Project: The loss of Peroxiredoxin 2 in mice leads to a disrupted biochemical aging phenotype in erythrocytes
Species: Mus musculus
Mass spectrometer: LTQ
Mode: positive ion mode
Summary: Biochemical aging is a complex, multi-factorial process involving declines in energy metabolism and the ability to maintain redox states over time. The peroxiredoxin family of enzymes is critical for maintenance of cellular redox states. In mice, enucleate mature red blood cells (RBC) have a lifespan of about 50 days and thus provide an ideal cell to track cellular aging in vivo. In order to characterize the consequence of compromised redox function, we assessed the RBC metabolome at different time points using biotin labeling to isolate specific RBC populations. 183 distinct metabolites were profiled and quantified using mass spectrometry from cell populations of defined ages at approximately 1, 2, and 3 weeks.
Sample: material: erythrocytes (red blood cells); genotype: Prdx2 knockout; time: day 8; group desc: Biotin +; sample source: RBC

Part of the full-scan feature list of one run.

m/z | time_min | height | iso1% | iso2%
154.1 | 3.11 | 1.0e4 | - | -
476.3 | 3.12 | 6.7e4 | 22 | -
481.2 | 3.12 | 9.8e3 | 38 | -
490.3 | 3.13 | 6.2e4 | - | -
260.0 | 3.13 | 1.3e4 | - | -
805.3 | 3.13 | 9.9e3 | 67 | -
191.1 | 3.13 | 2.6e4 | - | -
410.2 | 3.13 | 2.5e4 | - | -
227.1 | 3.13 | 1.9e4 | - | -
495.3 | 3.13 | 1.3e4 | - | -
338.1 | 3.13 | 9.7e3 | - | -
409.2 | 3.15 | 1.6e4 | - | -
410.7 | 3.16 | 2.7e4 | - | -
407.5 | 3.16 | 1.0e4 | - | -
255.1 | 3.17 | 3.5e4 | - | -
345.0 | 3.17 | 1.1e4 | - | -
276.0 | 3.18 | 8.5e4 | 22 | -
448.6 | 3.18 | 4.4e4 | - | -
561.3 | 3.18 | 3.2e4 | 29 | -
627.6 | 3.18 | 2.7e4 | 41 | -
632.9 | 3.18 | 2.6e4 | 39 | 15
348.1 | 3.18 | 2.4e4 | 34 | -
470.5 | 3.18 | 2.1e4 | 44 | -
262.1 | 3.18 | 1.5e4 | - | -
563.1 | 3.18 | 1.1e4 | - | -
290.1 | 3.18 | 9.9e3 | - | -
362.1 | 3.18 | 9.8e3 | - | -
461.7 | 3.18 | 9.5e3 | - | -
454.1 | 3.18 | 4.3e4 | - | -
359.2 | 3.18 | 2.3e4 | - | -
360.2 | 3.18 | 2.2e4 | - | -
248.1 | 3.18 | 2.1e4 | - | -
156.2 | 3.18 | 1.9e4 | - | -
275.3 | 3.18 | 1.2e4 | - | -
351.1 | 3.18 | 1.1e4 | - | -
319.2 | 3.18 | 9.8e3 | - | -
627.2 | 3.19 | 1.8e4 | - | -
303.1 | 3.19 | 1.1e4 | - | -
408.9 | 3.20 | 1.7e4 | - | -
188.1 | 3.20 | 3.4e4 | - | -
